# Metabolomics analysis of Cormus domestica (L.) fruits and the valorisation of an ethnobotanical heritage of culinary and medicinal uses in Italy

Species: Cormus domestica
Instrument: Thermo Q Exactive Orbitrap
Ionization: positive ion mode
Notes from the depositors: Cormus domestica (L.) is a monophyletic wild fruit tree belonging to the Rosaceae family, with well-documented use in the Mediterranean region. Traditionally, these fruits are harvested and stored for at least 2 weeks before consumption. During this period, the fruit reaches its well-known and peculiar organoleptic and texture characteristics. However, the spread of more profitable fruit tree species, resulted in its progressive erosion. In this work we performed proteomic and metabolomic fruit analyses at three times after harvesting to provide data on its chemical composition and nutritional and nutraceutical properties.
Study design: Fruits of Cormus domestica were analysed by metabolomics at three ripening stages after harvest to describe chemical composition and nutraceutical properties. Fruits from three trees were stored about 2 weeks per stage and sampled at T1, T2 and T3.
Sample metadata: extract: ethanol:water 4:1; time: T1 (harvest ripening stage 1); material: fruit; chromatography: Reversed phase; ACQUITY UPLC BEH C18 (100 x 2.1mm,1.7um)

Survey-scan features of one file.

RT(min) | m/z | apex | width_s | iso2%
0.52 | 125.0595 | 1.9e6 | 8 | -
0.52 | 195.0860 | 1.7e6 | 6 | -
0.52 | 207.0859 | 1.7e6 | 9 | -
0.52 | 200.0913 | 1.5e6 | 4 | -
0.52 | 256.0922 | 1.2e6 | 2 | -
0.52 | 689.2092 | 1.1e6 | 1 | -
0.52 | 529.1729 | 1.1e6 | 2 | -
0.52 | 157.0492 | 7.6e6 | 6 | -
0.52 | 385.1312 | 5.8e6 | 3 | -
0.52 | 121.0645 | 5.2e6 | 2 | -
0.52 | 162.0757 | 4.1e6 | 11 | -
0.52 | 309.0940 | 3.8e6 | 2 | -
0.52 | 522.2021 | 3.3e6 | 3 | -
0.52 | 274.0918 | 2.8e6 | 2 | -
0.52 | 305.0846 | 2.1e6 | 8 | -
0.52 | 300.1649 | 2.1e6 | 2 | -
0.52 | 225.0153 | 1.8e6 | 3 | -
0.52 | 202.0706 | 1.7e6 | 4 | -
0.52 | 191.0912 | 1.3e6 | 4 | -
0.52 | 121.0394 | 1.1e6 | 2 | -
0.52 | 172.0600 | 1.1e6 | 3 | -
0.52 | 186.1121 | 9.9e5 | 3 | -
0.52 | 291.0472 | 9.9e5 | 5 | -
0.53 | 139.0387 | 9.0e6 | 7 | -
0.53 | 101.0231 | 8.2e6 | 8 | -
0.53 | 228.1437 | 5.0e6 | 3 | -
0.53 | 200.1124 | 4.7e6 | 4 | -
0.53 | 131.0700 | 3.4e6 | 5 | -
0.53 | 72.0805 | 3.4e6 | 3 | -
0.53 | 171.0647 | 2.6e6 | 6 | -
0.53 | 291.0834 | 2.4e6 | 3 | -
0.53 | 105.0544 | 1.9e6 | 5 | -
0.53 | 89.0595 | 1.6e6 | 6 | -
0.53 | 201.0517 | 1.2e6 | 2 | -
0.53 | 291.0688 | 1.2e6 | 4 | -
0.54 | 113.0231 | 9.2e6 | 14 | -
0.54 | 290.0750 | 3.7e6 | 3 | -
0.54 | 212.1124 | 2.5e6 | 7 | -
0.54 | 141.0179 | 2.3e6 | 13 | -
0.54 | 131.0101 | 1.6e6 | 3 | -
0.54 | 155.0700 | 1.5e6 | 9 | -
0.54 | 176.0633 | 9.7e5 | 3 | -
0.54 | 321.0788 | 6.1e6 | 5 | -
0.54 | 131.0336 | 3.3e6 | 10 | -
0.54 | 395.1155 | 1.5e6 | 2 | -
0.54 | 119.0337 | 1.5e6 | 13 | -
0.54 | 95.0489 | 1.4e6 | 6 | -
0.54 | 397.0947 | 1.4e6 | 2 | -
0.54 | 388.1806 | 1.1e6 | 3 | -
0.55 | 233.0626 | 8.4e6 | 4 | -
0.55 | 125.0231 | 6.1e6 | 14 | -
0.55 | 395.0790 | 2.8e6 | 4 | -
0.55 | 200.0440 | 1.5e6 | 2 | -
0.55 | 426.0085 | 1.3e6 | 2 | -
0.55 | 256.1386 | 1.6e6 | 3 | -
0.55 | 197.1283 | 1.3e6 | 341 | -
0.55 | 245.1282 | 1.3e6 | 88 | -
0.55 | 196.0814 | 1.2e6 | 10 | -
0.56 | 316.1235 | 2.3e6 | 3 | -
0.56 | 330.1390 | 1.6e6 | 3 | -
0.56 | 267.0543 | 1.4e6 | 3 | -
0.56 | 344.1545 | 1.1e6 | 3 | -
0.56 | 83.0125 | 9.9e5 | 5 | -
0.56 | 340.1234 | 9.5e5 | 3 | -
0.56 | 117.0227 | 2.3e6 | 5 | -
0.56 | 369.0113 | 1.3e6 | 5 | -
0.57 | 172.9844 | 2.9e6 | 4 | -
0.57 | 177.0228 | 1.7e6 | 5 | -
0.57 | 135.0285 | 5.1e6 | 5 | -
0.57 | 291.0193 | 1.5e6 | 4 | -
0.57 | 192.0500 | 1.5e6 | 4 | -
0.57 | 99.0074 | 1.3e6 | 5 | -
0.57 | 85.0311 | 9.7e5 | 6 | -
0.58 | 217.0677 | 9.5e6 | 6 | -
0.58 | 152.0550 | 7.2e6 | 3 | -
0.58 | 154.0020 | 3.6e6 | 3 | -
0.58 | 71.0125 | 2.5e6 | 6 | -
0.58 | 155.0336 | 2.2e6 | 12 | -
0.58 | 306.9969 | 1.9e6 | 4 | -
0.58 | 244.0336 | 1.6e6 | 4 | -
0.58 | 277.9716 | 1.1e6 | 3 | -
0.58 | 140.0704 | 1.1e6 | 13 | -
0.58 | 300.1284 | 1.0e6 | 4 | -
0.58 | 230.9898 | 8.2e6 | 5 | -
0.58 | 293.0081 | 2.5e6 | 4 | -
0.58 | 312.9665 | 1.5e6 | 4 | -
0.58 | 330.9633 | 1.3e6 | 4 | -
0.58 | 117.0180 | 1.2e6 | 5 | -
0.58 | 231.0262 | 1.1e6 | 4 | -
0.58 | 377.0051 | 1.0e6 | 4 | -
0.59 | 210.0968 | 8.9e6 | 5 | -
0.59 | 322.9697 | 2.5e6 | 4 | -
0.59 | 368.0031 | 1.5e6 | 5 | -
0.59 | 324.9695 | 1.3e6 | 4 | -
0.59 | 215.0521 | 9.8e6 | 5 | -
0.59 | 238.0917 | 4.4e6 | 5 | -
0.59 | 321.9614 | 4.0e6 | 4 | -
0.59 | 238.1281 | 2.6e6 | 4 | -
0.59 | 240.1437 | 1.8e6 | 5 | -
0.59 | 152.0471 | 1.7e6 | 23 | -
0.59 | 88.0755 | 1.0e6 | 23 | -
0.59 | 211.1438 | 1.0e6 | 350 | -
0.60 | 183.0047 | 1.4e6 | 4 | -
0.60 | 177.0389 | 1.2e6 | 7 | -
0.60 | 379.9668 | 1.4e6 | 4 | -
0.60 | 497.1471 | 1.0e6 | 3 | -
0.61 | 221.0417 | 7.7e6 | 1 | -
0.61 | 218.9809 | 1.5e6 | 3 | -
0.61 | 234.9533 | 9.9e5 | 4 | -
0.62 | 143.0337 | 9.1e6 | 12 | -
0.63 | 201.0365 | 1.6e6 | 23 | -
0.65 | 377.0685 | 1.1e6 | 7 | -
0.65 | 221.0417 | 6.2e6 | 1 | -
0.65 | 104.1068 | 2.5e6 | 2 | -
0.65 | 242.9899 | 2.3e6 | 3 | -
0.66 | 152.0703 | 3.7e6 | 7 | -
0.66 | 123.0472 | 3.4e6 | 6 | -
0.67 | 169.0129 | 4.3e6 | 4 | -
0.67 | 250.0918 | 2.1e6 | 7 | -
0.67 | 187.0235 | 1.4e6 | 4 | -
0.67 | 140.0057 | 1.4e6 | 6 | -
0.68 | 241.1543 | 7.7e6 | 7 | -
0.68 | 256.1288 | 3.4e6 | 4 | -
0.68 | 247.1285 | 3.2e6 | 4 | -
0.68 | 286.0918 | 3.1e6 | 6 | -
0.68 | 283.2630 | 1.7e6 | 125 | -
0.68 | 158.1538 | 1.5e6 | 363 | -
0.68 | 189.1231 | 2.7e6 | 4 | -
0.68 | 275.0734 | 2.6e6 | 5 | -
0.68 | 437.9722 | 2.3e6 | 4 | -
0.68 | 212.0074 | 2.1e6 | 4 | -
0.68 | 291.9509 | 1.6e6 | 7 | -
0.68 | 276.9864 | 1.6e6 | 5 | -
0.68 | 409.0187 | 1.3e6 | 4 | -
0.68 | 271.2629 | 1.1e6 | 132 | -
0.69 | 193.0341 | 1.0e7 | 6 | -
0.69 | 111.0075 | 9.0e6 | 5 | -
0.69 | 170.0809 | 8.3e6 | 5 | -
0.69 | 407.0427 | 6.5e6 | 4 | -
0.69 | 245.0765 | 1.7e6 | 8 | -
0.69 | 228.0837 | 1.2e6 | 6 | -
0.69 | 157.0130 | 7.1e6 | 5 | -
0.69 | 273.0214 | 5.0e6 | 6 | -
0.69 | 171.0286 | 2.1e6 | 6 | -
0.69 | 175.1075 | 2.0e6 | 4 | -
0.69 | 332.1336 | 1.5e6 | 5 | -
0.69 | 176.1279 | 1.2e6 | 6 | -
0.69 | 308.0210 | 1.0e6 | 4 | -
0.70 | 217.0199 | 1.5e6 | 6 | -
0.70 | 254.1595 | 2.1e6 | 10 | -
0.71 | 268.0660 | 2.6e6 | 5 | -
0.71 | 423.1103 | 1.3e6 | 6 | -
0.71 | 136.0755 | 1.3e6 | 21 | -
0.71 | 225.0965 | 1.1e6 | 8 | -
0.71 | 206.0256 | 1.1e6 | 7 | -
0.71 | 260.1602 | 1.0e6 | 6 | -
0.71 | 182.0809 | 8.1e6 | 10 | -
0.71 | 319.0997 | 3.0e6 | 6 | -
0.71 | 302.0867 | 1.7e6 | 5 | -
0.71 | 270.1544 | 1.0e6 | 5 | -
0.72 | 139.0751 | 1.1e6 | 17 | -
0.72 | 338.1805 | 2.5e6 | 6 | -
0.73 | 188.0551 | 3.1e6 | 4 | -
0.73 | 170.0445 | 2.1e6 | 4 | -
0.74 | 210.0370 | 4.3e6 | 3 | -
0.75 | 177.9920 | 1.0e6 | 7 | -
0.79 | 265.0229 | 1.6e6 | 106 | -
0.80 | 157.0494 | 1.1e6 | 11 | -
0.81 | 261.0942 | 2.9e6 | 10 | -
0.81 | 280.9954 | 1.6e6 | 68 | -
0.81 | 247.0576 | 1.1e6 | 6 | -
0.83 | 247.0785 | 4.1e6 | 12 | -
0.83 | 113.0595 | 2.0e6 | 9 | -
0.84 | 180.0629 | 1.1e6 | 5 | -
0.87 | 115.0388 | 9.3e6 | 3 | -
0.87 | 180.1016 | 5.2e6 | 5 | -
0.89 | 257.0629 | 1.3e6 | 7 | -
0.90 | 233.1493 | 1.5e6 | 9 | -
0.90 | 268.1038 | 1.2e6 | 7 | -
0.91 | 166.0708 | 2.5e6 | 7 | -
0.91 | 232.9966 | 1.1e6 | 6 | -
0.92 | 149.0443 | 2.5e6 | 18 | -
0.93 | 115.0389 | 8.5e6 | 4 | -
0.93 | 254.1595 | 3.9e6 | 13 | -
0.94 | 152.0704 | 2.9e6 | 11 | -
0.94 | 169.0130 | 1.3e6 | 6 | -
0.95 | 301.0892 | 1.8e6 | 18 | -
1.00 | 124.0392 | 2.7e6 | 17 | -
1.00 | 113.0595 | 1.9e6 | 3 | -
1.02 | 168.0878 | 1.6e6 | 5 | -
1.02 | 152.0565 | 1.0e6 | 5 | -
1.03 | 284.0987 | 2.4e6 | 5 | -
1.06 | 86.0963 | 5.6e6 | 9 | -
1.09 | 293.0541 | 1.2e6 | 13 | -
1.09 | 261.1442 | 9.7e5 | 10 | -
1.10 | 115.0389 | 7.1e6 | 79 | -
1.10 | 247.0576 | 1.5e6 | 13 | -
1.10 | 309.0267 | 9.8e5 | 10 | -
1.12 | 315.1047 | 8.5e6 | 8 | 3
1.12 | 131.0701 | 4.1e6 | 9 | -
1.13 | 294.1545 | 1.9e6 | 12 | -
1.14 | 255.2316 | 1.7e6 | 168 | -
1.14 | 144.1017 | 1.7e6 | 8 | -
1.14 | 124.0755 | 1.4e6 | 7 | -
1.14 | 191.0912 | 1.1e6 | 12 | -
1.15 | 320.1338 | 1.6e6 | 21 | -
1.16 | 120.9807 | 1.7e6 | 26 | -
1.17 | 152.0704 | 3.8e6 | 8 | -
1.21 | 120.9807 | 1.6e6 | 4 | -
1.24 | 203.1388 | 1.6e6 | 8 | -
1.28 | 202.1071 | 1.8e6 | 18 | -
1.29 | 275.1099 | 9.4e6 | 11 | -
1.29 | 169.0468 | 3.6e6 | 12 | -
1.31 | 189.1231 | 1.6e6 | 8 | -
1.35 | 120.9807 | 1.9e6 | 8 | -
1.38 | 173.0780 | 1.9e6 | 18 | -
1.41 | 120.9807 | 1.9e6 | 2 | -
1.43 | 325.0892 | 9.4e6 | 20 | 2
1.43 | 159.1126 | 1.1e6 | 19 | -
1.46 | 120.9807 | 1.7e6 | 1 | -
1.49 | 120.9807 | 1.7e6 | 2 | -
1.50 | 139.0388 | 2.0e6 | 25 | -
1.51 | 323.0735 | 9.7e5 | 7 | -
1.52 | 254.1596 | 9.7e5 | 14 | -
1.57 | 120.9807 | 1.9e6 | 3 | -
1.58 | 130.9650 | 9.7e5 | 23 | -
1.60 | 120.9807 | 1.7e6 | 3 | -
1.61 | 201.1094 | 1.3e6 | 8 | -
1.64 | 120.9807 | 1.7e6 | 2 | -
1.66 | 141.9585 | 4.1e6 | 122 | -
1.66 | 159.9690 | 1.7e6 | 122 | -
1.66 | 121.9660 | 1.5e6 | 115 | -
1.66 | 113.9636 | 1.5e6 | 118 | -
1.67 | 120.9807 | 1.8e6 | 3 | -
1.71 | 261.0943 | 1.1e6 | 16 | -
1.71 | 245.1357 | 9.5e5 | 21 | -
1.74 | 120.9807 | 1.9e6 | 2 | -
1.76 | 244.2018 | 1.8e6 | 7 | -
1.77 | 141.0544 | 1.0e6 | 275 | -
1.79 | 172.9922 | 1.5e6 | 113 | -
1.82 | 120.9807 | 1.8e6 | 5 | -
1.82 | 184.9853 | 1.1e6 | 127 | -
1.84 | 120.9806 | 1.7e6 | 2 | -
1.85 | 125.0596 | 2.0e6 | 13 | -
1.85 | 143.0701 | 1.1e6 | 14 | -
1.85 | 183.0626 | 6.6e6 | 12 | -
1.89 | 161.9694 | 1.2e6 | 124 | -
1.90 | 136.1119 | 3.2e6 | 16 | -
1.91 | 121.0075 | 1.1e6 | 123 | -
1.92 | 120.0807 | 9.2e6 | 11 | -
1.93 | 150.9686 | 2.6e6 | 123 | -
1.95 | 149.0024 | 2.1e6 | 128 | -
1.95 | 187.0079 | 1.2e6 | 127 | -
1.96 | 120.9807 | 1.8e6 | 3 | -
1.96 | 329.1204 | 1.2e6 | 8 | -
1.99 | 138.0912 | 7.2e6 | 8 | -
1.99 | 120.9807 | 1.8e6 | 3 | -
2.04 | 206.0445 | 1.8e6 | 118 | -
2.04 | 257.2472 | 1.1e6 | 120 | -
2.07 | 102.9701 | 4.0e6 | 85 | -
2.07 | 120.9807 | 1.9e6 | 3 | -
2.11 | 120.9807 | 1.8e6 | 5 | -
2.11 | 111.0231 | 1.6e6 | 121 | -
2.11 | 144.9973 | 1.4e6 | 112 | -
2.11 | 160.9597 | 1.0e6 | 123 | -
2.16 | 159.0130 | 3.2e6 | 121 | -
2.16 | 149.9608 | 2.6e6 | 118 | -
2.18 | 106.0650 | 1.0e6 | 9 | -
2.18 | 120.9807 | 1.8e6 | 4 | -
2.19 | 134.0599 | 3.4e6 | 9 | -
2.19 | 102.9702 | 3.9e6 | 6 | -
2.19 | 174.0524 | 2.2e6 | 9 | -
2.19 | 339.0685 | 1.0e6 | 8 | -
2.20 | 155.0337 | 1.6e6 | 19 | -
2.20 | 289.1256 | 9.5e5 | 12 | -
2.24 | 148.9756 | 1.1e6 | 121 | -
2.25 | 172.9767 | 2.0e6 | 119 | -
2.25 | 130.9650 | 1.0e6 | 40 | -
2.25 | 143.9588 | 1.0e6 | 124 | -
2.27 | 102.9701 | 3.7e6 | 31 | -
2.27 | 120.9807 | 1.9e6 | 5 | -
2.29 | 311.0736 | 1.4e6 | 7 | -
2.34 | 215.0886 | 1.3e6 | 15 | -
2.44 | 339.1049 | 5.5e6 | 6 | 3
2.45 | 137.0596 | 3.4e6 | 7 | -
2.45 | 261.9769 | 2.0e6 | 11 | -
2.45 | 89.0232 | 2.3e6 | 10 | -
2.45 | 182.0334 | 1.5e6 | 9 | -
2.45 | 120.9807 | 1.4e6 | 2 | -
2.47 | 247.0124 | 3.2e6 | 11 | -
2.47 | 262.9849 | 1.9e6 | 11 | -
2.47 | 207.0238 | 1.8e6 | 10 | -
2.47 | 201.0158 | 9.7e5 | 11 | -
2.49 | 140.0680 | 2.1e6 | 24 | -
2.49 | 231.0348 | 1.0e6 | 11 | -
2.53 | 355.0997 | 7.2e6 | 6 | 2
2.53 | 171.0651 | 2.3e6 | 6 | -
2.54 | 146.0599 | 1.8e6 | 7 | -
2.55 | 181.9870 | 1.4e6 | 124 | -
2.56 | 116.9858 | 5.1e6 | 106 | -
2.59 | 120.9807 | 1.5e6 | 17 | -
2.60 | 178.1225 | 1.4e6 | 23 | -
2.60 | 203.1389 | 9.6e5 | 8 | -
2.61 | 116.9858 | 5.5e6 | 3 | -
2.62 | 222.1486 | 2.2e6 | 5 | -
2.65 | 220.1178 | 7.7e6 | 11 | -
2.65 | 169.0494 | 3.6e6 | 5 | -
2.65 | 348.1286 | 2.0e6 | 5 | -
2.65 | 157.0833 | 1.5e6 | 9 | -
2.65 | 116.9858 | 5.5e6 | 2 | -
2.65 | 242.0996 | 3.6e6 | 6 | -
2.70 | 359.1309 | 2.3e6 | 3 | -
2.71 | 139.0752 | 1.2e6 | 10 | -
2.71 | 354.1756 | 9.6e5 | 4 | -
2.72 | 111.0440 | 6.3e6 | 10 | -
2.72 | 323.1099 | 2.6e6 | 4 | -
2.73 | 172.9780 | 1.2e6 | 9 | -
2.74 | 116.9858 | 5.9e6 | 18 | -
2.74 | 104.9632 | 2.1e6 | 129 | -
2.75 | 211.0937 | 1.3e6 | 10 | -
2.76 | 231.0836 | 1.2e6 | 5 | -
2.76 | 303.1049 | 1.0e6 | 4 | -
2.77 | 347.0948 | 2.3e6 | 3 | -
2.77 | 261.1443 | 1.2e6 | 4 | -
2.79 | 206.1385 | 1.1e6 | 4 | -
2.80 | 111.0803 | 1.3e6 | 12 | -
2.81 | 370.1129 | 6.9e6 | 8 | -
2.81 | 217.1043 | 3.0e6 | 8 | -
2.81 | 145.0281 | 1.2e6 | 8 | -
2.81 | 398.1442 | 5.4e6 | 5 | -
2.81 | 226.5465 | 1.4e6 | 8 | -
2.82 | 179.0336 | 2.9e6 | 10 | -
2.82 | 372.1286 | 9.1e6 | 4 | 3
2.82 | 195.1226 | 2.0e6 | 11 | -
2.82 | 379.0892 | 1.7e6 | 12 | -
2.82 | 371.1159 | 1.4e6 | 6 | -
2.83 | 375.0683 | 9.0e6 | 7 | 3
2.83 | 193.0705 | 4.4e6 | 11 | -
2.83 | 163.0458 | 1.8e6 | 4 | -
2.83 | 463.0208 | 1.1e6 | 13 | -
2.83 | 115.0388 | 3.6e6 | 5 | -
2.83 | 143.0337 | 2.8e6 | 11 | -
2.83 | 439.0545 | 1.5e6 | 13 | -
2.83 | 157.0494 | 1.3e6 | 12 | -
2.83 | 171.1015 | 9.5e5 | 8 | -
2.84 | 163.0299 | 1.2e6 | 8 | -
2.85 | 194.1174 | 2.7e6 | 28 | -
2.85 | 136.1119 | 2.3e6 | 6 | -
2.85 | 345.1302 | 1.2e6 | 3 | -
2.85 | 323.1101 | 1.2e6 | 3 | -
2.86 | 318.1547 | 3.0e6 | 4 | -
2.86 | 115.0388 | 3.2e6 | 6 | -
2.88 | 183.0987 | 3.9e6 | 7 | -
2.89 | 143.1065 | 2.7e6 | 8 | -
2.89 | 161.1170 | 2.0e6 | 8 | -
2.89 | 125.0959 | 1.1e6 | 9 | -
2.89 | 216.1228 | 2.3e6 | 7 | -
2.89 | 454.0188 | 1.9e6 | 12 | -
2.89 | 206.1749 | 1.3e6 | 8 | -
2.90 | 551.1229 | 1.9e6 | 11 | -
2.90 | 732.1823 | 5.3e6 | 11 | 7
2.90 | 393.0578 | 4.4e6 | 12 | -
2.90 | 374.0754 | 3.0e6 | 12 | -
2.90 | 455.0265 | 1.8e6 | 13 | -
2.90 | 145.0281 | 1.5e6 | 3 | -
2.91 | 371.0971 | 2.8e6 | 12 | -
2.91 | 385.1126 | 1.4e6 | 10 | -
2.91 | 226.1282 | 1.2e6 | 13 | -
2.91 | 117.0333 | 2.1e6 | 10 | -
2.91 | 89.0382 | 1.4e6 | 10 | -
2.92 | 726.2236 | 2.5e6 | 5 | -
2.92 | 728.1704 | 1.7e6 | 6 | -
2.92 | 373.1128 | 1.3e6 | 5 | -
2.92 | 358.1101 | 1.7e6 | 10 | -
2.92 | 107.0490 | 1.4e6 | 10 | -
2.93 | 238.1071 | 1.7e6 | 4 | -
2.93 | 729.1635 | 1.6e6 | 11 | -
2.94 | 168.0653 | 1.3e6 | 6 | -
2.95 | 303.1049 | 2.1e6 | 7 | -
2.95 | 334.1494 | 1.7e6 | 8 | -
2.95 | 171.0621 | 1.0e6 | 3 | -
2.95 | 361.1102 | 1.0e6 | 2 | -
2.96 | 369.1151 | 1.6e6 | 4 | -
2.96 | 211.0573 | 1.2e6 | 7 | -
2.96 | 339.1048 | 2.6e6 | 3 | -
2.98 | 157.0833 | 3.7e6 | 8 | -
2.98 | 332.1337 | 2.6e6 | 9 | -
2.99 | 337.0891 | 3.3e6 | 4 | -
2.99 | 143.0337 | 2.7e6 | 12 | -
3.00 | 116.9858 | 7.6e6 | 4 | -
3.00 | 115.0389 | 3.0e6 | 77 | -
3.00 | 120.9807 | 1.1e6 | 49 | -
3.01 | 280.1630 | 1.2e6 | 4 | -
3.01 | 180.1016 | 1.1e6 | 9 | -
3.02 | 131.0701 | 1.1e6 | 6 | -
3.04 | 153.0520 | 6.5e6 | 6 | -
3.04 | 113.0596 | 6.3e6 | 6 | -
3.04 | 214.0708 | 1.2e6 | 10 | -
3.07 | 116.9858 | 8.1e6 | 4 | -
3.07 | 222.1486 | 2.5e6 | 3 | -
